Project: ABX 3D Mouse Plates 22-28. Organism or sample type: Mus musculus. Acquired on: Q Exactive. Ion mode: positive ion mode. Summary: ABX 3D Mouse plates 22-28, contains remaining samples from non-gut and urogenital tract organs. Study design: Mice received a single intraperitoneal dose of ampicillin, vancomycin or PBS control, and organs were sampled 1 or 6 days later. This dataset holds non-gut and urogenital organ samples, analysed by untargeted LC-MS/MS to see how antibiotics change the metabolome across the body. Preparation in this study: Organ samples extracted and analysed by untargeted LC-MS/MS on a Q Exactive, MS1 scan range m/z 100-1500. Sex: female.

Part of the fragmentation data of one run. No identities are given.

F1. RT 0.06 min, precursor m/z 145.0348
mass	122.0190	84.9597	121.9659	97.0075	104.0084	102.9700	145.0347	90.9473	62.9293	78.9971	55.9348	118.9674	72.9373	126.9552	103.9556
RelativeIntensity	100	13	13	5	4	2	1	1	1	1	1	1	1	1	1

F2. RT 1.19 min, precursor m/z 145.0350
mass	122.0190	84.9597	121.9659	97.0074	104.0086	78.9970	85.0284	103.9556	102.9703
RelativeIntensity	100	15	12	7	4	2	2	1	1

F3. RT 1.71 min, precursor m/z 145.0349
mass	122.0189	84.9597	121.9659	97.0076	104.0085	102.9697	135.0072	140.0285	145.0350	78.9971	72.0808
RelativeIntensity	100	13	10	6	4	2	1	1	1	1	1

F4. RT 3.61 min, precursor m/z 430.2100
mass	343.1441	356.1775	430.2106	104.1067	327.1472	184.0741	284.2217	95.0031	320.2980	202.8031	93.9469	60.0586	98.0680	53.0379
RelativeIntensity	100	60	36	13	10	10	8	7	7	7	5	5	5	4

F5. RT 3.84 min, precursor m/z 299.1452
mass	299.1461	129.0700	104.1072	61.0602	123.9620	169.1004	85.9912	99.8941	98.0643
RelativeIntensity	100	5	5	5	4	4	4	4	4

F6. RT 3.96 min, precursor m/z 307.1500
mass	307.1500	162.0215	121.0644	76.0215	179.0479	163.1126	159.0790	84.0442	221.9819	213.0989	93.0696	179.8219	104.1063	67.0544
RelativeIntensity	100	15	13	12	9	8	8	7	7	7	6	6	6	6

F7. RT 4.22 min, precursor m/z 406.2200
mass	362.2259	303.1508	127.0318	177.1272	247.0903	60.0810	149.0956	126.0244	329.1700	135.0803	60.0232	76.0882	53.0307
RelativeIntensity	100	70	21	18	15	14	4	4	3	3	3	3	2

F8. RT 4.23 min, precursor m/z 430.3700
mass	430.3671	267.0836	92.0182
RelativeIntensity	100	2	1

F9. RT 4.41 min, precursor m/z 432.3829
mass	432.3832	221.3384	182.9355	106.6715	65.4134	85.7215
RelativeIntensity	100	5	5	5	5	4

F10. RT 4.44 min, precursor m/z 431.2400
mass	413.2295	93.8983	74.9891
RelativeIntensity	100	59	51

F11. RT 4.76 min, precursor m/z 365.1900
mass	205.0835	263.1248	365.1919	319.1512	137.0575	195.0980	251.1250	149.0573	206.0867	235.1298	181.0837	82.0025	117.9377	107.1445
RelativeIntensity	100	39	25	20	19	12	9	7	3	2	2	2	2	2

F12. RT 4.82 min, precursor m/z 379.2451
mass	379.2468	230.9480	266.2001
RelativeIntensity	100	2	1
